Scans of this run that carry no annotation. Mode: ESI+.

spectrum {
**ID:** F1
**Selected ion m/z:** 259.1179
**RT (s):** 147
mass, Intensity
259.116, 100.0
128.991, 16.8
107.048, 16.3
136.081, 9.9
139.064, 9.7
219.109, 9.2
151.110, 8.9
227.141, 8.9
138.097, 8.4
101.956, 8.2
}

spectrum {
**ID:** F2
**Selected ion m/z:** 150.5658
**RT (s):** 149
mass, Intensity
135.103, 100.0
134.095, 43.4
120.079, 21.8
136.108, 17.6
132.005, 9.6
97.971, 9.2
121.082, 8.5
130.951, 8.1
109.981, 7.4
110.973, 6.6
}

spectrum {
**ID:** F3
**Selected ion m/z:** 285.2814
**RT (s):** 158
mass, Intensity
285.278, 100.0
135.117, 14.3
121.041, 10.7
195.088, 10.1
91.057, 9.8
243.237, 9.8
259.000, 9.8
261.234, 9.6
159.000, 9.4
219.992, 9.1
}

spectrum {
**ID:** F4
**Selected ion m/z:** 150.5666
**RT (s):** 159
mass, Intensity
135.104, 100.0
134.096, 51.5
132.003, 24.1
136.108, 20.5
120.080, 18.7
134.944, 9.3
106.072, 7.5
93.056, 6.7
148.060, 6.5
107.073, 5.7
}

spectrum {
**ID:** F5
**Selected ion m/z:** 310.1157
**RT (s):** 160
mass, Intensity
305.101, 100.0
287.091, 78.6
269.078, 39.8
277.108, 37.3
259.096, 31.0
251.080, 26.3
223.075, 23.3
310.115, 22.5
288.094, 22.0
241.086, 18.6
}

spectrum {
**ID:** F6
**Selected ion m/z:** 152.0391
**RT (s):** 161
mass, Intensity
150.127, 100.0
135.103, 63.9
134.095, 25.5
132.004, 16.5
136.106, 9.1
137.042, 6.4
133.995, 6.2
126.053, 6.1
96.949, 5.1
120.081, 5.0
}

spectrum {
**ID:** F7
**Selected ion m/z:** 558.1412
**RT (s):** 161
mass, Intensity
303.069, 100.0
444.534, 90.1
267.045, 73.9
348.052, 66.2
285.057, 41.3
495.144, 36.2
330.043, 33.8
510.099, 28.4
321.077, 24.4
181.097, 24.2
}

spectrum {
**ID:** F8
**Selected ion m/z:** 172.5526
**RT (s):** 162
mass, Intensity
144.079, 100.0
152.038, 87.4
161.042, 79.9
134.025, 50.8
137.041, 47.3
143.032, 33.8
128.037, 29.0
146.047, 26.1
110.025, 25.8
126.024, 25.8
}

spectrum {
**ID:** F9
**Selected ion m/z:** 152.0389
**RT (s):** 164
mass, Intensity
135.103, 100.0
150.127, 97.3
134.097, 24.4
120.081, 21.4
136.107, 19.7
150.012, 14.6
138.083, 7.6
128.036, 7.2
110.040, 6.4
132.026, 6.3
}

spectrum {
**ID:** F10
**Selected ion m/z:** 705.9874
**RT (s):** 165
mass, Intensity
644.008, 100.0
645.015, 30.0
602.025, 18.7
646.013, 10.5
603.019, 9.6
649.210, 9.6
582.018, 9.2
433.045, 8.8
602.151, 8.2
99.994, 8.0
}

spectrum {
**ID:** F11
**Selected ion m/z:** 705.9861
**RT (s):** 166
mass, Intensity
644.012, 100.0
645.007, 21.5
602.022, 18.8
453.177, 12.4
519.993, 11.3
562.007, 11.1
530.946, 10.2
551.970, 9.7
471.928, 9.3
518.025, 8.9
}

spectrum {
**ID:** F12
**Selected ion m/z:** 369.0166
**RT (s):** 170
mass, Intensity
340.006, 100.0
249.930, 68.6
247.938, 67.1
319.977, 56.2
349.008, 56.2
229.915, 53.3
246.003, 52.5
305.843, 51.1
350.001, 51.1
354.195, 50.3
}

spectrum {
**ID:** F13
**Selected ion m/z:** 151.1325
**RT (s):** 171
mass, Intensity
135.103, 100.0
134.096, 42.1
136.108, 18.5
151.130, 17.0
120.082, 6.8
109.061, 5.8
121.085, 5.8
108.988, 5.5
134.944, 5.2
135.080, 5.2
}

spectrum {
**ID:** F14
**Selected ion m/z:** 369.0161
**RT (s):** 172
mass, Intensity
360.005, 100.0
213.973, 65.8
328.985, 65.8
344.897, 64.1
175.000, 61.5
312.112, 61.5
290.002, 57.3
329.404, 56.4
189.078, 55.6
285.942, 55.6
}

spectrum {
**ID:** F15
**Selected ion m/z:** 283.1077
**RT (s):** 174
mass, Intensity
135.112, 100.0
263.051, 97.1
147.985, 92.9
239.129, 87.2
225.077, 85.8
197.933, 81.4
247.242, 78.6
257.056, 78.6
260.932, 78.6
281.097, 78.6
}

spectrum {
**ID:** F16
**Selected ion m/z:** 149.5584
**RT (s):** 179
mass, Intensity
135.104, 100.0
134.095, 52.5
120.081, 16.8
132.005, 12.2
129.046, 8.3
130.030, 7.9
107.070, 7.4
122.096, 6.9
147.062, 6.9
121.085, 6.7
}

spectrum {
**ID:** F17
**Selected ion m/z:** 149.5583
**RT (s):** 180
mass, Intensity
135.103, 100.0
134.096, 31.5
136.108, 20.3
120.081, 16.1
132.008, 11.9
124.050, 7.6
122.095, 7.2
123.009, 6.2
125.989, 6.1
106.064, 5.6
}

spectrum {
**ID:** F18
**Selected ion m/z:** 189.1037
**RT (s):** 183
mass, Intensity
168.048, 100.0
150.037, 41.0
143.070, 31.2
159.041, 31.2
187.123, 29.4
116.050, 28.6
172.041, 27.6
149.120, 25.9
177.051, 22.4
133.994, 21.6
}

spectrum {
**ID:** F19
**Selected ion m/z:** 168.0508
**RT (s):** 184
mass, Intensity
168.050, 100.0
154.070, 59.3
115.055, 51.1
138.024, 51.1
159.042, 48.9
100.995, 48.1
137.051, 45.9
110.975, 45.2
137.007, 43.7
125.982, 40.7
}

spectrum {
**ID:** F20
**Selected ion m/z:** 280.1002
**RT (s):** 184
mass, Intensity
280.096, 100.0
261.122, 19.0
265.095, 17.4
149.024, 15.9
120.079, 10.7
212.064, 9.8
235.068, 7.6
168.033, 7.3
179.043, 7.1
125.984, 7.0
}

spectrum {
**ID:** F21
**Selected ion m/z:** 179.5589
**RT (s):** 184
mass, Intensity
177.055, 100.0
168.048, 92.7
159.041, 49.9
150.039, 15.7
143.998, 11.9
97.974, 11.2
125.986, 8.6
141.068, 8.5
146.050, 8.3
106.072, 8.1
}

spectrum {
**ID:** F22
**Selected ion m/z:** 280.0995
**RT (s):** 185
mass, Intensity
280.096, 100.0
149.024, 18.6
278.160, 16.9
137.080, 16.5
205.135, 16.1
265.101, 14.1
262.080, 11.8
159.040, 11.6
152.068, 11.0
168.049, 10.7
}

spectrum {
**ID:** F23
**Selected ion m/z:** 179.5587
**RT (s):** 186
mass, Intensity
177.054, 100.0
168.049, 81.0
159.043, 25.4
132.002, 22.7
130.969, 15.3
95.999, 14.8
119.059, 14.2
128.043, 13.4
134.009, 13.4
135.944, 13.0
}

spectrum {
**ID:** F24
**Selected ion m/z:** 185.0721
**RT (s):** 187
mass, Intensity
143.059, 100.0
152.065, 86.3
161.072, 63.3
165.139, 52.4
134.053, 38.1
164.073, 37.8
173.079, 30.8
125.046, 28.0
101.948, 19.4
175.076, 19.3
}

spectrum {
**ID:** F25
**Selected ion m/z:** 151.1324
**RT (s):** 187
mass, Intensity
135.103, 100.0
134.096, 33.5
120.080, 20.8
151.129, 20.3
134.161, 6.5
130.012, 4.7
134.983, 4.7
122.096, 4.6
107.087, 4.2
136.106, 4.2
}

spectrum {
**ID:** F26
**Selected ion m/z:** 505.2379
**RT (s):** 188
mass, Intensity
313.105, 100.0
331.117, 85.0
295.096, 49.9
505.232, 42.3
303.122, 40.7
267.099, 35.8
332.122, 22.5
285.111, 21.3
314.111, 19.9
249.093, 15.4
}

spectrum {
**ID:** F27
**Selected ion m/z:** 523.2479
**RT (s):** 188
mass, Intensity
313.105, 100.0
331.117, 74.5
505.231, 52.9
295.094, 40.6
267.101, 39.0
493.208, 35.4
311.066, 27.4
285.102, 25.6
506.230, 24.8
303.121, 24.4
}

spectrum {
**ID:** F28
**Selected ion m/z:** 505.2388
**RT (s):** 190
mass, Intensity
331.116, 100.0
313.106, 90.9
295.096, 44.1
303.120, 39.8
267.102, 26.7
285.111, 26.1
314.113, 24.6
249.090, 20.8
304.127, 14.1
332.118, 13.9
}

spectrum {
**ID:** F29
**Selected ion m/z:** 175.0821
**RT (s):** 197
mass, Intensity
152.063, 100.0
161.074, 84.0
170.075, 38.9
126.984, 34.7
165.137, 27.9
132.000, 25.8
153.019, 24.0
143.059, 23.7
121.050, 23.1
131.044, 22.9
}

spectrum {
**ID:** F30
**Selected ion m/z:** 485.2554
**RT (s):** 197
mass, Intensity
485.249, 100.0
483.255, 53.8
293.124, 38.7
211.143, 37.6
483.211, 23.5
291.128, 20.0
462.551, 19.8
183.149, 18.3
275.117, 18.2
273.141, 16.9
}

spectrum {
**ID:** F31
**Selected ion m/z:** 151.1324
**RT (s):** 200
mass, Intensity
135.103, 100.0
134.095, 32.8
151.130, 28.5
136.106, 17.8
121.086, 12.6
131.999, 12.6
120.081, 10.0
104.053, 7.3
122.017, 6.5
118.965, 5.7
}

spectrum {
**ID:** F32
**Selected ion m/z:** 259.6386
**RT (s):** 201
mass, Intensity
248.127, 100.0
257.132, 75.5
249.093, 37.9
249.128, 18.6
257.244, 17.7
239.122, 16.8
126.038, 14.2
230.116, 13.9
138.022, 12.9
255.168, 12.4
}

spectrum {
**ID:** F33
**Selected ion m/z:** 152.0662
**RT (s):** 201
mass, Intensity
150.127, 100.0
135.103, 64.4
134.096, 15.0
136.101, 14.5
120.081, 11.1
94.065, 7.7
106.064, 7.4
152.063, 6.5
96.042, 6.2
132.001, 6.0
}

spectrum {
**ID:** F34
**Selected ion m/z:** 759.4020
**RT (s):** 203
mass, Intensity
567.266, 100.0
549.258, 82.9
303.121, 80.2
357.130, 65.2
285.112, 57.0
375.143, 55.2
568.262, 38.5
329.137, 33.4
267.102, 32.2
550.263, 32.0
}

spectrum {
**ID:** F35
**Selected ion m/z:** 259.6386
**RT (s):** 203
mass, Intensity
248.126, 100.0
257.132, 51.3
211.145, 22.4
239.119, 15.4
219.025, 9.8
249.093, 9.3
155.156, 8.9
239.181, 8.8
241.114, 8.6
242.077, 8.6
}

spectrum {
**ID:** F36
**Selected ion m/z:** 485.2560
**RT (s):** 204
mass, Intensity
485.249, 100.0
483.255, 74.5
211.143, 23.7
247.112, 22.8
293.125, 21.4
162.030, 15.3
255.105, 15.0
465.237, 14.6
297.127, 11.9
437.250, 11.3
}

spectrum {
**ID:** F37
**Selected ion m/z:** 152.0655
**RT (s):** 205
mass, Intensity
150.127, 100.0
135.102, 43.3
120.077, 25.2
134.096, 20.4
136.107, 17.0
150.167, 6.9
137.072, 6.1
134.941, 5.5
98.018, 5.2
111.011, 4.4
}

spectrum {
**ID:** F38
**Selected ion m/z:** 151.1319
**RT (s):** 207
mass, Intensity
135.104, 100.0
134.094, 39.0
136.107, 33.6
151.130, 19.9
120.078, 14.9
110.011, 9.5
90.979, 7.7
84.910, 6.9
94.078, 6.8
104.008, 6.6
}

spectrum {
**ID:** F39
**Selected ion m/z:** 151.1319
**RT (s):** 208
mass, Intensity
135.103, 100.0
151.131, 27.8
136.108, 25.4
134.098, 21.2
120.080, 17.5
148.111, 6.9
116.929, 6.6
106.060, 6.5
122.085, 6.2
131.067, 5.9
}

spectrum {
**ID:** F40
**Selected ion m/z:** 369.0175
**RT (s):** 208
mass, Intensity
355.951, 100.0
348.008, 62.6
349.071, 58.5
300.966, 56.9
248.093, 56.1
274.935, 56.1
359.248, 56.1
158.055, 55.3
229.923, 55.3
348.997, 55.3
}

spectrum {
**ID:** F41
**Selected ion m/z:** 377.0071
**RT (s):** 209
mass, Intensity
216.088, 100.0
217.093, 20.8
230.103, 12.9
345.132, 11.7
204.088, 10.4
242.106, 6.8
109.067, 5.9
308.945, 5.8
341.998, 5.8
182.003, 5.1
}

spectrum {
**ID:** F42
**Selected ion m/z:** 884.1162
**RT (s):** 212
mass, Intensity
263.088, 100.0
644.006, 47.5
264.093, 14.7
645.008, 10.0
265.105, 6.3
508.925, 5.5
455.315, 5.2
644.139, 5.0
265.190, 4.8
697.072, 4.7
}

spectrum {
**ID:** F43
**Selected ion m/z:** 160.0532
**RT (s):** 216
mass, Intensity
160.053, 100.0
138.056, 37.0
129.052, 36.1
151.086, 23.9
151.049, 23.6
122.030, 19.8
103.058, 19.6
149.033, 19.0
126.060, 18.5
101.948, 16.0
}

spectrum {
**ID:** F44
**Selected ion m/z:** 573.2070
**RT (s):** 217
mass, Intensity
329.080, 100.0
347.091, 72.9
301.083, 70.6
319.096, 67.1
283.074, 52.8
330.082, 31.5
302.089, 22.3
320.096, 13.2
284.078, 11.8
348.092, 9.5
}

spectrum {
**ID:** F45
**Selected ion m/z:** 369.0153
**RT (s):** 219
mass, Intensity
319.097, 100.0
328.989, 90.9
353.956, 64.5
308.917, 63.6
317.997, 63.6
349.016, 59.5
293.149, 58.7
359.017, 57.0
291.893, 55.4
184.030, 54.5
}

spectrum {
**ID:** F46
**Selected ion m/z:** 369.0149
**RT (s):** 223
mass, Intensity
358.010, 100.0
328.997, 55.9
323.224, 39.1
340.006, 38.6
250.910, 37.6
361.242, 34.5
356.969, 33.0
318.000, 32.5
340.999, 32.5
347.100, 32.5
}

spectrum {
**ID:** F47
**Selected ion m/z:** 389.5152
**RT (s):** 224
mass, Intensity
373.971, 100.0
349.000, 84.9
120.077, 67.0
360.006, 67.0
184.969, 66.0
352.142, 66.0
345.711, 64.2
350.001, 64.2
276.991, 63.2
313.192, 63.2
}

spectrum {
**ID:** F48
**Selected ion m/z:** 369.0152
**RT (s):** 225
mass, Intensity
349.003, 100.0
340.006, 87.3
338.993, 77.0
360.005, 57.6
311.953, 56.3
329.994, 53.3
331.952, 50.9
269.936, 49.1
304.057, 47.9
302.144, 44.2
}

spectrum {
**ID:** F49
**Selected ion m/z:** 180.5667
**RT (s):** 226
mass, Intensity
160.052, 100.0
169.057, 64.2
151.046, 26.4
120.047, 21.5
142.041, 17.8
138.053, 14.7
159.042, 10.0
126.024, 9.4
97.973, 8.3
91.056, 8.1
}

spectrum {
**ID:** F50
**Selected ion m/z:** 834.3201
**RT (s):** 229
mass, Intensity
590.189, 100.0
364.079, 78.1
346.071, 64.5
319.093, 27.8
301.083, 26.1
283.072, 23.0
591.191, 17.8
345.052, 17.6
592.188, 17.5
317.056, 17.3
}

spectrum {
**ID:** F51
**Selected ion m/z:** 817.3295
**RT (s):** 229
mass, Intensity
347.092, 100.0
573.199, 89.8
329.081, 75.9
301.086, 48.5
319.098, 41.0
283.074, 40.0
574.205, 37.9
527.196, 32.7
348.098, 28.8
330.086, 23.8
}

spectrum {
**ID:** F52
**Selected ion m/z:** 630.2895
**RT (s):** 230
mass, Intensity
264.100, 100.0
386.160, 91.0
386.657, 25.0
283.074, 23.2
403.092, 20.0
201.141, 18.8
345.050, 16.3
387.180, 12.8
239.237, 12.7
385.080, 12.7
}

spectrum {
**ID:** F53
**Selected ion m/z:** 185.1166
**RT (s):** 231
mass, Intensity
160.052, 100.0
169.057, 63.6
101.949, 38.3
170.070, 25.2
142.044, 22.7
151.046, 22.2
183.089, 21.9
120.044, 18.2
122.986, 16.8
130.069, 15.2
}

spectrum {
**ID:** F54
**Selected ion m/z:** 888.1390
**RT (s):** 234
mass, Intensity
644.005, 100.0
645.012, 38.2
267.109, 31.5
622.019, 28.1
587.883, 16.6
458.011, 15.4
238.883, 15.2
268.120, 14.0
269.128, 14.0
831.066, 13.1
}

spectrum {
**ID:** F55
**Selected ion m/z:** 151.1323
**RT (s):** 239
mass, Intensity
135.104, 100.0
134.096, 28.7
151.132, 18.1
119.964, 5.4
94.061, 5.1
136.112, 4.8
97.988, 4.5
110.977, 4.5
137.109, 4.5
134.942, 4.3
}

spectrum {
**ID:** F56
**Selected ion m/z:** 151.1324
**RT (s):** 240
mass, Intensity
135.104, 100.0
134.094, 35.3
151.131, 27.5
120.080, 17.1
136.106, 10.0
132.004, 9.5
132.083, 8.1
121.083, 7.1
108.986, 6.7
122.094, 6.4
}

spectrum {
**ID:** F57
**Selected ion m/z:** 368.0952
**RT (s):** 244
mass, Intensity
340.093, 100.0
358.107, 66.9
322.089, 42.4
348.104, 38.1
249.090, 32.3
223.001, 31.9
359.110, 31.1
354.390, 30.7
307.931, 30.3
313.999, 29.6
}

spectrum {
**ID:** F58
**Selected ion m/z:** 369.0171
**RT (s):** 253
mass, Intensity
338.998, 100.0
319.653, 68.5
91.051, 66.7
328.993, 66.7
271.932, 64.8
247.930, 63.1
339.995, 60.4
237.151, 59.5
254.913, 57.7
330.706, 57.7
}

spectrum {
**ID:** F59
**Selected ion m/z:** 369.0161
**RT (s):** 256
mass, Intensity
360.010, 100.0
326.100, 59.4
358.000, 53.9
187.086, 51.0
348.999, 49.7
328.993, 47.6
242.117, 45.5
349.083, 45.5
307.670, 44.1
357.010, 43.4
}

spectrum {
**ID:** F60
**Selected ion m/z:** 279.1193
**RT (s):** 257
mass, Intensity
231.111, 100.0
279.116, 27.6
120.081, 17.7
175.086, 17.1
130.087, 16.9
91.051, 13.8
127.038, 13.4
234.937, 13.4
146.999, 13.2
147.091, 12.9
}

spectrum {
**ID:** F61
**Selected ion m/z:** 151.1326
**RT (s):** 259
mass, Intensity
135.104, 100.0
134.094, 30.1
151.132, 18.3
120.081, 14.4
136.106, 9.6
146.999, 9.5
149.120, 6.4
103.053, 6.2
121.098, 6.2
108.988, 5.7
}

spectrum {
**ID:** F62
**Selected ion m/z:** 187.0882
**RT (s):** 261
mass, Intensity
187.086, 100.0
159.089, 18.7
120.043, 18.6
91.059, 14.8
119.049, 12.6
117.963, 11.2
185.074, 11.2
143.959, 9.3
132.019, 8.8
137.058, 8.6
}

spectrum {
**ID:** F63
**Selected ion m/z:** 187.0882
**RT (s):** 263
mass, Intensity
187.086, 100.0
116.970, 30.6
98.960, 24.8
141.071, 21.6
161.967, 20.5
118.970, 18.6
159.092, 18.2
161.074, 15.8
142.063, 15.2
160.083, 15.0
}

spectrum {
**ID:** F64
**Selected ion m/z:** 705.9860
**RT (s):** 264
mass, Intensity
644.008, 100.0
645.011, 26.8
705.977, 21.4
622.040, 13.1
602.030, 12.1
636.008, 10.3
505.693, 9.9
619.394, 9.7
622.474, 9.3
428.930, 9.1
}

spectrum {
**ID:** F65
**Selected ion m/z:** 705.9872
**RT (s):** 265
mass, Intensity
644.007, 100.0
705.979, 22.2
645.008, 19.5
602.026, 14.1
646.020, 11.0
518.102, 10.0
455.995, 9.6
582.967, 9.3
644.316, 9.0
469.325, 8.7
}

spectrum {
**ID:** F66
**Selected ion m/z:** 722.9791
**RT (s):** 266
mass, Intensity
644.005, 100.0
645.019, 31.3
371.953, 15.3
622.024, 13.6
321.060, 12.8
715.579, 12.8
171.933, 12.4
611.500, 11.3
331.126, 11.1
419.461, 10.9
}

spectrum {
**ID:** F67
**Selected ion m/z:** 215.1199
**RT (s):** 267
mass, Intensity
215.117, 100.0
199.086, 34.7
121.076, 31.0
145.067, 29.0
125.986, 23.7
128.986, 20.2
177.020, 16.0
113.962, 15.6
103.053, 15.2
91.051, 14.7
}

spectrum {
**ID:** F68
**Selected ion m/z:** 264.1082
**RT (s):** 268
mass, Intensity
246.094, 100.0
215.075, 43.7
264.106, 27.7
228.087, 25.2
182.095, 19.1
247.098, 15.0
99.027, 12.5
245.079, 11.6
228.966, 11.4
226.923, 10.6
}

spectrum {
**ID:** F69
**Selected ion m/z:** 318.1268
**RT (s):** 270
mass, Intensity
318.123, 100.0
273.126, 14.2
248.109, 12.0
171.091, 10.6
143.080, 10.4
148.118, 10.4
262.867, 10.4
182.084, 9.4
175.076, 9.2
274.130, 9.2
}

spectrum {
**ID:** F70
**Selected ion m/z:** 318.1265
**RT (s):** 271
mass, Intensity
318.124, 100.0
316.163, 17.6
182.080, 16.6
316.016, 14.9
276.902, 14.4
249.886, 14.0
273.110, 13.8
130.062, 13.4
159.093, 13.4
300.123, 13.2
}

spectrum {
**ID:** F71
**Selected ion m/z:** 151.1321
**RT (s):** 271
mass, Intensity
135.105, 100.0
151.129, 39.8
134.096, 38.7
136.106, 26.7
132.006, 12.9
120.081, 11.7
122.094, 8.1
121.087, 7.8
129.016, 7.7
138.099, 7.4
}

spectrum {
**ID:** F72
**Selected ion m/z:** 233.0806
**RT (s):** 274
mass, Intensity
233.079, 100.0
176.935, 9.7
114.926, 9.1
178.982, 9.1
190.966, 9.1
185.085, 9.0
135.998, 8.9
119.005, 8.3
174.135, 8.3
182.095, 8.2
}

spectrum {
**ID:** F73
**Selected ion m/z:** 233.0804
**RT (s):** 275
mass, Intensity
233.079, 100.0
161.967, 16.5
120.090, 13.7
121.074, 11.8
174.061, 11.6
143.948, 11.2
181.078, 11.2
132.078, 11.0
185.047, 10.6
110.071, 10.2
}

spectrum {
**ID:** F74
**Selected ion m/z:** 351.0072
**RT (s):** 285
mass, Intensity
347.146, 100.0
319.145, 34.6
265.129, 30.5
349.235, 23.1
310.981, 22.5
348.155, 22.5
212.944, 20.8
341.024, 19.9
145.951, 19.6
171.946, 19.6
}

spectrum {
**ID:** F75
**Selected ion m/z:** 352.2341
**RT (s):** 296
mass, Intensity
352.230, 100.0
292.203, 17.2
237.924, 12.9
170.948, 12.3
254.012, 12.3
209.949, 10.6
189.025, 10.3
207.024, 10.0
208.033, 10.0
218.051, 10.0
}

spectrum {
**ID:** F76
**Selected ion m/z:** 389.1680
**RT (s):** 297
mass, Intensity
317.118, 100.0
389.162, 81.3
338.990, 78.4
183.085, 75.4
188.070, 67.2
346.109, 62.0
351.006, 59.7
363.118, 58.9
298.080, 57.5
360.150, 56.7
}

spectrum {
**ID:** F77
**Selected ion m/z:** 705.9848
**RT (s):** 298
mass, Intensity
644.006, 100.0
645.006, 31.9
705.975, 30.7
602.019, 18.2
532.002, 13.9
274.955, 13.5
348.767, 12.9
622.027, 11.5
679.992, 11.4
490.755, 10.2
}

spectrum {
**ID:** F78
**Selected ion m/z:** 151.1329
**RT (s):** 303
mass, Intensity
135.104, 100.0
134.096, 21.4
151.130, 16.2
120.082, 13.6
136.108, 9.7
132.003, 4.3
107.071, 4.1
}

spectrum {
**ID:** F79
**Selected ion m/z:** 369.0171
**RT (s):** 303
mass, Intensity
349.002, 100.0
360.010, 64.4
329.002, 63.1
311.949, 60.6
313.946, 51.3
325.167, 51.3
295.002, 48.1
337.999, 48.1
365.007, 43.1
247.929, 42.5
}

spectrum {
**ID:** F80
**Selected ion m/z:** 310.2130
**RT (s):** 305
mass, Intensity
250.177, 100.0
251.181, 16.9
310.209, 10.9
181.084, 8.7
278.939, 5.8
250.138, 5.7
135.002, 5.4
149.026, 4.8
214.020, 4.7
176.898, 4.6
}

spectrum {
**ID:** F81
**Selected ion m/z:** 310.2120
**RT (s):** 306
mass, Intensity
250.179, 100.0
310.212, 21.7
123.046, 11.6
103.062, 11.1
181.080, 10.3
148.933, 10.1
290.887, 10.1
122.020, 9.8
151.007, 9.8
234.121, 9.6
}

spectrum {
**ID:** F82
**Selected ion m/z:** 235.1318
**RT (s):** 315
mass, Intensity
235.130, 100.0
192.940, 14.2
176.052, 14.0
219.951, 14.0
196.908, 12.5
147.038, 12.3
98.978, 11.5
176.938, 11.5
179.073, 11.5
195.102, 11.5
}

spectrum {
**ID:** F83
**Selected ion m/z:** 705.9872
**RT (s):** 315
mass, Intensity
644.007, 100.0
645.010, 29.9
646.033, 19.5
357.289, 11.5
618.979, 11.0
602.322, 10.2
169.896, 10.1
297.009, 10.1
599.994, 10.1
390.058, 9.8
}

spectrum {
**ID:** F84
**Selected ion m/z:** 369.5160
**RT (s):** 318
mass, Intensity
120.977, 100.0
243.935, 76.9
248.981, 71.9
309.953, 61.1
328.003, 61.1
357.998, 60.4
158.967, 59.5
241.876, 57.9
348.996, 55.4
269.998, 53.7
}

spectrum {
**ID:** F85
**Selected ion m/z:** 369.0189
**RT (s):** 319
mass, Intensity
338.994, 100.0
349.000, 100.0
120.977, 47.2
331.943, 46.7
290.005, 45.6
228.903, 34.9
275.979, 34.9
307.007, 33.8
272.883, 33.3
241.186, 31.8
}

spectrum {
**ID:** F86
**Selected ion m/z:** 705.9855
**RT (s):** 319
mass, Intensity
644.008, 100.0
705.986, 45.6
645.019, 24.9
646.019, 16.3
395.964, 12.5
452.953, 12.5
379.060, 11.3
489.904, 11.1
195.044, 11.0
358.844, 10.8
}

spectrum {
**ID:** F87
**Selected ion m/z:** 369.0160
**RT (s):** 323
mass, Intensity
216.180, 100.0
287.955, 98.7
338.998, 98.7
325.278, 96.1
332.083, 96.1
155.993, 94.8
328.994, 89.6
293.135, 87.0
358.009, 85.7
353.944, 84.4
}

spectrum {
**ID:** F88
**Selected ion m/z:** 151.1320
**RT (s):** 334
mass, Intensity
135.104, 100.0
134.096, 43.8
151.129, 36.5
120.080, 22.4
136.107, 14.3
128.032, 6.3
103.055, 5.7
121.028, 5.1
149.128, 5.1
118.069, 5.0
}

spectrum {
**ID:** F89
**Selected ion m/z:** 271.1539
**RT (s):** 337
mass, Intensity
271.151, 100.0
128.950, 20.6
214.927, 14.3
147.942, 12.5
235.982, 11.9
107.960, 11.3
134.939, 10.6
209.013, 10.6
158.955, 9.6
140.910, 9.4
}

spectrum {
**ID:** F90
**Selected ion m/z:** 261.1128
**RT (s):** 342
mass, Intensity
162.097, 100.0
156.062, 94.1
213.069, 94.1
184.961, 92.7
148.977, 89.7
204.930, 89.7
220.033, 89.7
204.091, 86.8
245.102, 82.4
169.075, 80.9
}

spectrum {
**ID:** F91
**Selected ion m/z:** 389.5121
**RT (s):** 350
mass, Intensity
360.003, 100.0
337.125, 62.4
301.222, 55.6
332.228, 53.0
356.676, 53.0
339.002, 52.1
387.256, 52.1
273.995, 51.3
324.224, 51.3
355.960, 51.3
}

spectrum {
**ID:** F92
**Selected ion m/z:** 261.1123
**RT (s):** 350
mass, Intensity
261.109, 100.0
259.140, 12.1
202.068, 7.1
231.110, 7.1
197.977, 6.2
107.052, 5.9
237.053, 5.8
230.100, 5.7
192.926, 5.5
244.120, 5.4
}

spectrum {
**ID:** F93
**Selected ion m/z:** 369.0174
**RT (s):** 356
mass, Intensity
338.993, 100.0
349.003, 99.3
355.951, 83.1
367.269, 68.3
329.231, 64.1
173.099, 54.2
312.003, 52.8
227.986, 50.7
303.062, 50.7
342.083, 48.6
}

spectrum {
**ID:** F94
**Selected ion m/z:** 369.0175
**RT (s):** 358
mass, Intensity
247.930, 100.0
339.003, 84.7
348.663, 67.2
321.002, 55.0
322.935, 52.7
360.263, 51.9
349.006, 51.1
318.990, 49.6
120.971, 48.9
340.010, 48.9
}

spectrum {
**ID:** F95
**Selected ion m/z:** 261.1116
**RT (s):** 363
mass, Intensity
261.108, 100.0
218.978, 16.3
238.966, 15.4
141.964, 14.3
188.911, 14.3
154.943, 13.6
130.935, 13.2
140.984, 12.7
166.050, 12.1
241.047, 11.9
}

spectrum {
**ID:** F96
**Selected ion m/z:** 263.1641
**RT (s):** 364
mass, Intensity
263.162, 100.0
226.175, 33.2
241.956, 27.8
173.065, 26.0
218.083, 23.8
176.039, 23.5
116.083, 23.1
201.144, 22.7
201.029, 21.7
180.955, 21.3
}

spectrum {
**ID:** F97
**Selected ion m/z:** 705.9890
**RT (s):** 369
mass, Intensity
644.009, 100.0
705.985, 25.3
645.009, 20.2
566.972, 15.5
205.144, 15.1
622.018, 13.2
530.232, 13.0
602.013, 13.0
638.002, 13.0
603.031, 12.8
}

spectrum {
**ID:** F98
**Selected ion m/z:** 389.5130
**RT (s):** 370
mass, Intensity
313.947, 100.0
358.005, 89.4
371.090, 59.9
370.052, 58.3
285.941, 52.3
295.919, 50.0
311.952, 48.5
149.021, 47.7
180.025, 47.7
319.095, 47.7
}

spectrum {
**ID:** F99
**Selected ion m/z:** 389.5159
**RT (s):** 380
mass, Intensity
330.894, 100.0
303.055, 91.1
324.966, 88.9
212.001, 77.8
349.005, 75.5
219.092, 73.3
225.074, 73.3
309.992, 70.0
136.969, 68.9
204.979, 68.9
}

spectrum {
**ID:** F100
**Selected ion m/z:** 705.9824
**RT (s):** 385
mass, Intensity
644.007, 100.0
645.008, 40.6
622.040, 15.2
686.510, 14.0
211.145, 12.2
353.170, 11.6
619.984, 11.4
341.237, 11.2
463.861, 11.2
471.530, 10.8
}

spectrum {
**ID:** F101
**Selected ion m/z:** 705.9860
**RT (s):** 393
mass, Intensity
644.010, 100.0
645.013, 18.0
646.007, 14.4
705.976, 10.7
602.024, 10.2
438.371, 9.7
474.925, 9.7
640.979, 9.7
435.841, 9.5
570.522, 9.5
}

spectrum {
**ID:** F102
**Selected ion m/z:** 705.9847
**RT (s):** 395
mass, Intensity
644.012, 100.0
645.012, 31.0
633.531, 17.6
641.904, 15.7
705.980, 15.5
193.092, 14.4
552.695, 13.0
340.157, 12.7
479.529, 12.7
481.095, 12.3
}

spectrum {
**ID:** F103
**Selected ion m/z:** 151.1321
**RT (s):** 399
mass, Intensity
135.104, 100.0
134.097, 34.4
151.131, 16.6
136.107, 14.2
120.080, 9.1
}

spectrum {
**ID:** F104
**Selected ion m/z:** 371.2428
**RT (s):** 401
mass, Intensity
371.240, 100.0
355.957, 52.6
229.924, 46.0
337.012, 35.1
236.129, 34.1
348.665, 34.1
290.945, 32.7
146.040, 32.2
213.997, 32.2
313.989, 32.2
}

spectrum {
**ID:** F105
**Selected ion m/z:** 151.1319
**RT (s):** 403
mass, Intensity
135.104, 100.0
134.097, 31.7
120.082, 10.3
151.131, 9.1
136.108, 8.3
132.079, 4.3
}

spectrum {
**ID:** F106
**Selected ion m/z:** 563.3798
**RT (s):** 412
mass, Intensity
563.374, 100.0
214.970, 13.2
510.358, 11.9
467.860, 10.9
479.917, 10.9
340.884, 10.7
497.217, 10.7
124.896, 10.2
456.983, 10.2
166.995, 10.0
}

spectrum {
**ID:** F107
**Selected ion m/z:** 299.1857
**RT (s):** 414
mass, Intensity
257.245, 100.0
223.105, 56.5
227.118, 53.3
220.991, 51.6
277.121, 51.6
154.911, 50.8
256.167, 50.0
201.127, 49.2
255.241, 49.2
289.067, 49.2
}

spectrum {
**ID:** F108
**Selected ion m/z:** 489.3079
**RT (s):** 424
mass, Intensity
489.304, 100.0
286.950, 15.3
427.193, 13.0
222.992, 12.8
323.132, 12.4
407.448, 12.4
421.184, 12.2
465.466, 11.8
122.108, 11.6
437.709, 11.4
}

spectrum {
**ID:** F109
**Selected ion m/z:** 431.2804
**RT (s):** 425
mass, Intensity
431.275, 100.0
373.209, 12.9
377.149, 11.9
294.193, 11.1
228.160, 10.9
171.107, 9.9
193.081, 9.7
257.149, 9.7
285.933, 9.7
227.085, 9.5
}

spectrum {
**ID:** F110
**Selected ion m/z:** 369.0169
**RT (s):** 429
mass, Intensity
358.002, 100.0
288.979, 84.5
339.992, 81.4
348.995, 79.8
338.997, 70.6
310.045, 59.7
120.982, 58.9
189.040, 52.7
243.066, 52.0
299.184, 48.8
}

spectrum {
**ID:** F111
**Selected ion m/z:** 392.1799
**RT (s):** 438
mass, Intensity
349.001, 100.0
360.030, 72.7
329.957, 71.1
149.023, 68.8
359.017, 60.2
255.049, 52.3
311.118, 52.3
340.007, 52.3
378.359, 52.3
214.994, 51.6
}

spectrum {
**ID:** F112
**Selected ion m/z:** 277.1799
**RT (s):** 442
mass, Intensity
277.177, 100.0
212.952, 17.3
265.929, 12.0
264.995, 10.6
149.030, 10.2
244.993, 10.2
187.963, 9.7
193.964, 9.4
194.938, 9.1
275.164, 9.1
}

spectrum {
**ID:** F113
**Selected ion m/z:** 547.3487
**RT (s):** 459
mass, Intensity
547.344, 100.0
298.943, 19.0
301.032, 19.0
524.587, 18.1
499.105, 17.9
493.558, 17.0
466.914, 16.8
237.154, 16.2
274.935, 15.9
263.022, 15.7
}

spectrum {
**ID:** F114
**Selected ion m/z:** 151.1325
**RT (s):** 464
mass, Intensity
135.104, 100.0
134.096, 62.2
151.132, 23.1
136.106, 19.4
120.081, 12.9
}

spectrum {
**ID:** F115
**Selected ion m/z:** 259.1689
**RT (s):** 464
mass, Intensity
259.167, 100.0
248.134, 13.4
248.950, 11.9
182.896, 11.7
196.941, 11.7
213.090, 11.7
170.972, 11.0
241.152, 9.9
131.088, 9.5
216.104, 8.9
}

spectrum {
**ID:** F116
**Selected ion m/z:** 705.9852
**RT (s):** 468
mass, Intensity
644.006, 100.0
645.003, 13.3
310.971, 12.8
562.659, 12.4
559.962, 10.9
158.970, 10.6
317.923, 10.6
705.995, 10.6
238.001, 10.0
481.933, 9.1
}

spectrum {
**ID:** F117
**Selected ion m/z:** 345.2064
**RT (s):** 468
mass, Intensity
345.202, 100.0
196.925, 18.1
343.188, 16.9
160.061, 15.6
228.982, 14.8
281.074, 13.2
120.090, 12.8
343.232, 12.6
159.080, 12.2
285.223, 12.0
}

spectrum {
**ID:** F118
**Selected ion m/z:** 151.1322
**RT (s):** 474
mass, Intensity
135.104, 100.0
134.096, 39.4
151.131, 17.7
136.108, 10.7
120.080, 8.5
}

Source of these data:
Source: Veillonella sp. 6127
Acquired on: maXis
Material: biofilm extract
Project: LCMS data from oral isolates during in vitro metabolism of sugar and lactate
